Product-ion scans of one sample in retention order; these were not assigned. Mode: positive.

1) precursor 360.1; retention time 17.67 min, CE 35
• 191.3 3
• 208.2 100
• 209.2 11
• 220.2 3
• 325.1 14
• 326.2 3
• 342.2 20
• 343.2 8

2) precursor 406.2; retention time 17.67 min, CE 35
• 131.2 6
• 191.2 5
• 209.1 100
• 227.2 11

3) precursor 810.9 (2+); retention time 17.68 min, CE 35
• 308.2 3
• 456.4 2
• 666.1 17
• 666.9 3
• 680.1 62
• 681.1 12
• 722.7 14
• 723.7 4
• 727.8 7
• 736.7 100
• 737.6 17
• 788.1 18
• 789.0 3
• 793.1 6
• 793.9 3
• 794.7 2
• 994.5 3
• 995.4 3
• 1065.6 6
• 1066.5 4
• 1067.7 3
• 1164.6 18
• 1165.6 10
• 1166.6 4
• 1221.6 9
• 1222.6 6
• 1223.7 3

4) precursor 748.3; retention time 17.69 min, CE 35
• 325.2 5
• 342.5 5
• 360.1 100
• 376.2 2
• 501.4 2
• 527.3 2
• 553.7 14
• 601.5 2
• 693.0 4
• 699.5 2
• 727.4 6
• 730.2 3
• 731.4 6

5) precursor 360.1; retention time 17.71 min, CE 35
• 191.1 3
• 208.1 100
• 209.2 10
• 220.1 3
• 325.2 13
• 326.2 3
• 342.2 20
• 343.2 9

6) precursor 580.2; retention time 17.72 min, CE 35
• 247.1 27
• 248.1 4
• 259.1 5
• 271.2 6
• 275.1 10
• 283.2 2
• 287.3 2
• 289.2 22
• 290.4 3
• 291.1 64
• 292.2 10
• 301.0 24
• 302.1 4
• 303.2 8
• 409.1 50
• 410.2 17
• 411.2 16
• 412.2 4
• 421.2 3
• 427.1 100
• 428.1 21
• 429.1 3
• 435.3 3
• 439.0 5
• 453.1 7
• 561.1 5

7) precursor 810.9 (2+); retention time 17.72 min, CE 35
• 251.5 4
• 308.4 6
• 456.3 4
• 538.5 4
• 555.4 4
• 657.2 3
• 666.2 33
• 667.1 8
• 671.4 2
• 680.1 100
• 681.1 31
• 722.4 11
• 723.1 23
• 727.8 8
• 728.7 3
• 736.4 93
• 737.1 100
• 738.0 9
• 780.7 2
• 787.9 14
• 788.6 13
• 793.3 22
• 794.2 4
• 994.6 7
• 995.7 4
• 1065.5 13
• 1066.6 12
• 1136.6 3
• 1137.6 3
• 1147.9 3
• 1164.6 38
• 1165.6 22
• 1166.7 7
• 1221.6 13
• 1222.4 9
• 1223.5 6

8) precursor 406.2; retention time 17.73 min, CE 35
• 191.1 8
• 209.2 27
• 227.1 100
• 388.8 8

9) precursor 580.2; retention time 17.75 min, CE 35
• 247.1 27
• 248.0 3
• 259.2 6
• 271.2 8
• 272.3 2
• 273.2 2
• 275.2 7
• 283.1 3
• 287.2 4
• 289.2 15
• 290.1 2
• 291.1 74
• 292.2 11
• 301.1 22
• 302.2 4
• 303.1 8
• 409.1 63
• 410.2 11
• 411.2 21
• 412.3 3
• 421.2 3
• 427.1 100
• 428.1 25
• 429.1 4
• 435.2 4
• 439.1 5
• 453.1 7
• 561.2 4

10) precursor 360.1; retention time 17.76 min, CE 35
• 191.2 3
• 208.2 100
• 209.2 10
• 220.0 2
• 325.1 15
• 326.2 3
• 342.2 19
• 343.2 7

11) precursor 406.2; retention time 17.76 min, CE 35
• 191.2 6
• 209.2 13
• 227.1 100
• 388.8 9

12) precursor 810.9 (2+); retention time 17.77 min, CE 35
• 308.2 3
• 456.4 2
• 666.1 20
• 667.0 6
• 679.0 2
• 680.1 60
• 681.2 9
• 722.7 19
• 723.5 3
• 727.8 7
• 736.6 100
• 737.5 23
• 788.1 20
• 789.0 6
• 793.4 7
• 994.5 4
• 1065.5 9
• 1066.5 5
• 1137.8 2
• 1164.6 19
• 1165.5 15
• 1166.5 4
• 1167.7 2
• 1221.6 10
• 1222.7 5
• 1223.5 2

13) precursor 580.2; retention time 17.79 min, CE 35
• 247.2 28
• 248.1 2
• 259.1 3
• 271.1 7
• 273.2 3
• 275.1 10
• 283.2 4
• 287.3 4
• 289.1 18
• 290.1 4
• 291.1 60
• 292.2 10
• 301.1 27
• 302.1 2
• 303.1 7
• 409.2 55
• 410.2 11
• 411.2 22
• 412.3 2
• 421.2 2
• 427.1 100
• 428.1 22
• 429.0 2
• 435.2 4
• 439.0 5
• 453.1 7
• 561.2 4

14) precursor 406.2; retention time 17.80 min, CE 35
• 191.2 5
• 209.2 9
• 227.1 100
• 388.7 8

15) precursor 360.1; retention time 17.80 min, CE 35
• 190.3 2
• 191.1 4
• 208.1 100
• 209.2 11
• 220.1 3
• 325.2 13
• 326.3 3
• 342.2 19
• 343.2 7

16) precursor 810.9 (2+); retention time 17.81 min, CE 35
• 308.2 3
• 439.2 4
• 456.3 3
• 657.4 2
• 666.1 22
• 667.1 6
• 671.5 3
• 679.8 33
• 680.5 28
• 681.5 4
• 722.6 11
• 723.6 4
• 727.8 5
• 736.6 100
• 737.6 23
• 788.1 16
• 789.2 5
• 792.9 6
• 793.8 5
• 994.5 3
• 1065.6 7
• 1066.6 6
• 1136.6 3
• 1164.6 18
• 1165.6 12
• 1166.7 6
• 1221.6 6
• 1222.8 6

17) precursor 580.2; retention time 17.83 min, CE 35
• 229.1 3
• 247.2 28
• 248.2 3
• 259.2 5
• 271.1 7
• 273.1 2
• 275.1 7
• 276.2 3
• 283.3 2
• 287.2 4
• 289.0 17
• 290.2 3
• 291.1 61
• 292.2 9
• 301.2 23
• 302.1 6
• 303.2 7
• 409.1 55
• 410.2 12
• 411.2 17
• 412.2 4
• 421.2 4
• 427.1 100
• 428.1 20
• 435.3 2
• 439.0 6
• 453.1 8
• 561.1 4

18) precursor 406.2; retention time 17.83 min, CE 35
• 191.2 4
• 209.2 7
• 227.1 100
• 228.3 2
• 388.9 10

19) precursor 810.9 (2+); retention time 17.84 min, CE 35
• 308.2 6
• 439.1 4
• 456.3 6
• 538.4 3
• 626.4 2
• 666.2 34
• 667.0 5
• 671.4 5
• 680.1 97
• 681.1 24
• 722.6 25
• 723.7 9
• 727.9 11
• 736.4 100
• 737.1 92
• 738.0 6
• 779.2 3
• 780.4 4
• 787.9 10
• 788.5 12
• 789.1 5
• 793.2 13
• 794.1 9
• 795.3 3
• 994.6 7
• 995.6 3
• 1065.6 18
• 1066.6 6
• 1067.7 3
• 1164.6 37
• 1165.6 23
• 1166.7 7
• 1181.4 2
• 1221.6 11
• 1222.6 10
• 1223.8 3

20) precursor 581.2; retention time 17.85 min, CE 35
• 247.2 27
• 248.2 6
• 259.1 4
• 271.1 5
• 272.2 3
• 275.2 8
• 283.1 2
• 287.3 3
• 288.3 2
• 289.2 16
• 290.1 7
• 291.1 66
• 292.1 25
• 293.2 2
• 301.1 20
• 302.2 7
• 303.1 8
• 304.3 3
• 409.1 49
• 410.2 27
• 411.2 17
• 412.2 8
• 421.1 3
• 427.1 100
• 428.1 47
• 429.1 7
• 435.0 3
• 436.2 2
• 439.1 4
• 440.2 2
• 453.0 7
• 454.2 4
• 561.1 3
• 562.1 2

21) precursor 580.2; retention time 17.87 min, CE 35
• 247.2 23
• 248.2 3
• 259.2 6
• 271.2 7
• 275.1 9
• 283.1 3
• 287.1 2
• 289.1 20
• 290.1 3
• 291.1 66
• 292.2 9
• 301.0 23
• 302.2 4
• 303.2 8
• 409.2 55
• 410.2 12
• 411.2 15
• 412.2 2
• 421.2 2
• 427.0 100
• 428.1 22
• 429.1 2
• 435.1 4
• 439.0 5
• 453.0 6
• 543.1 2
• 561.1 5

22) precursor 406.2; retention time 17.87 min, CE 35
• 191.1 3
• 209.2 6
• 227.1 100
• 388.1 3
• 388.8 10

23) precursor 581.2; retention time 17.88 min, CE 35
• 229.2 3
• 247.1 25
• 248.2 7
• 259.1 5
• 271.1 7
• 273.2 3
• 275.2 6
• 276.2 2
• 283.2 2
• 287.2 2
• 289.0 18
• 290.1 6
• 291.2 61
• 292.2 20
• 293.3 2
• 301.1 22
• 302.1 7
• 303.2 9
• 333.1 3
• 409.1 49
• 410.1 25
• 411.2 20
• 412.2 6
• 421.2 4
• 427.0 100
• 428.1 42
• 429.0 7
• 435.1 3
• 439.1 4
• 440.2 2
• 453.0 8
• 454.2 4
• 561.1 5
• 562.1 2

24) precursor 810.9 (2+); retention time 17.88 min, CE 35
• 308.3 6
• 421.4 4
• 456.3 4
• 538.5 3
• 626.5 4
• 666.1 32
• 667.0 7
• 671.6 3
• 680.1 91
• 681.0 16
• 681.7 2
• 722.7 26
• 723.5 5
• 727.8 9
• 728.5 4
• 736.4 89
• 737.1 100
• 738.0 10
• 744.9 3
• 779.9 5
• 788.1 30
• 789.0 3
• 792.9 8
• 793.9 11
• 795.8 3
• 994.5 7
• 995.6 4
• 1065.6 12
• 1066.6 7
• 1164.6 26
• 1165.6 17
• 1166.6 6
• 1221.6 14
• 1222.6 11
• 1223.6 2
• 1358.8 3

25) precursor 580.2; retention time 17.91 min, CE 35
• 229.2 2
• 247.1 28
• 248.2 3
• 259.1 6
• 271.2 6
• 275.2 6
• 283.1 3
• 287.2 4
• 289.1 17
• 290.2 3
• 291.1 77
• 292.1 8
• 301.0 20
• 302.0 4
• 303.1 8
• 409.1 56
• 410.2 15
• 411.2 17
• 412.2 4
• 421.2 3
• 427.1 100
• 428.1 23
• 429.1 2
• 435.3 3
• 439.1 5
• 440.1 3
• 453.1 7
• 561.4 4

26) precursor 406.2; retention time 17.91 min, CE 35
• 191.2 3
• 209.1 5
• 227.1 100
• 388.7 11

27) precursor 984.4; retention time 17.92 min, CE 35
• 388.3 3
• 406.1 35
• 409.0 6
• 411.4 2
• 427.1 4
• 579.0 100
• 657.7 3
• 676.8 8
• 703.0 5
• 853.1 10

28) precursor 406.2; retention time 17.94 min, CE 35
• 191.2 3
• 209.2 5
• 227.1 100
• 387.9 2
• 388.9 10

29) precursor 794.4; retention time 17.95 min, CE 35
• 227.2 23
• 388.1 5
• 388.9 8
• 406.0 100

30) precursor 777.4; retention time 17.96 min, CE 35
• 227.2 100
• 321.4 11
• 371.1 32
• 371.9 10
• 387.9 17
• 388.8 97
• 406.1 9
• 425.9 17
• 499.1 13
• 518.2 28
• 550.3 44
• 577.3 13
• 581.5 5
• 596.6 25
• 597.3 43
• 614.9 40
• 656.2 22
• 716.8 5
• 737.3 36
• 740.6 3
• 747.0 92
• 750.9 22

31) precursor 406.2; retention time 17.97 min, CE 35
• 191.2 2
• 209.2 5
• 227.1 100
• 388.8 13

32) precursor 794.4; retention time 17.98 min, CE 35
• 227.2 40
• 387.6 4
• 388.8 22
• 404.2 2
• 405.3 12
• 406.1 100
• 406.8 3
• 662.4 3

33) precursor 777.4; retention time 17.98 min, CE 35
• 227.3 100
• 300.2 8
• 353.0 7
• 371.2 59
• 388.6 54
• 389.3 46
• 396.2 14
• 444.5 9
• 476.9 3
• 518.6 9
• 533.0 7
• 548.4 10
• 549.3 26
• 550.6 66
• 563.4 7
• 579.1 13
• 593.8 25
• 597.3 84
• 614.4 8
• 616.0 23
• 676.5 8
• 679.4 15
• 716.5 59
• 741.4 28

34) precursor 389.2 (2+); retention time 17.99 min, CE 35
• 191.2 4
• 209.2 11
• 227.2 100
• 353.1 3
• 370.5 3
• 371.1 11

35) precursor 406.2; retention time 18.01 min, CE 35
• 191.3 3
• 209.2 5
• 227.1 100
• 388.8 13

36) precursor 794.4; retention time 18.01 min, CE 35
• 227.2 46
• 273.6 3
• 388.6 15
• 406.1 100
• 531.3 3
• 638.6 3
• 661.2 7
• 679.3 2
• 695.7 3

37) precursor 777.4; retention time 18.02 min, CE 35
• 227.2 67
• 371.2 44
• 387.9 9
• 411.1 7
• 433.2 11
• 532.7 6
• 533.5 22
• 551.0 100
• 566.5 22
• 581.6 8
• 596.9 47
• 685.9 14
• 687.0 7
• 688.4 29
• 703.1 14
• 740.6 6
• 756.5 74
• 761.4 13

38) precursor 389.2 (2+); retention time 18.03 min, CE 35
• 163.3 4
• 185.2 3
• 191.3 7
• 209.2 16
• 226.3 6
• 227.1 100
• 235.3 2
• 250.2 2
• 308.3 5
• 325.9 2
• 346.5 4
• 353.0 4
• 371.0 25
• 378.7 3
• 451.2 2

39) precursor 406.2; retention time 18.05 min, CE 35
• 191.2 3
• 209.2 6
• 227.2 100
• 388.7 15

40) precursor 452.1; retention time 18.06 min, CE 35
• 135.2 2
• 139.1 5
• 151.1 3
• 261.2 10
• 271.1 2
• 273.1 16
• 274.2 2
• 289.1 100
• 290.1 15
• 313.0 4
• 355.1 2
• 415.3 4
• 433.2 3

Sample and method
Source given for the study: Glycine max
Instrument: LTQ-FT (Thermo Fisher Scientific)
Sample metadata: tissue: green seed; organism: Glycine max; cultivar: Tanbakuro
Data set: Comparison of seed metabolites among soybean varieties
Repository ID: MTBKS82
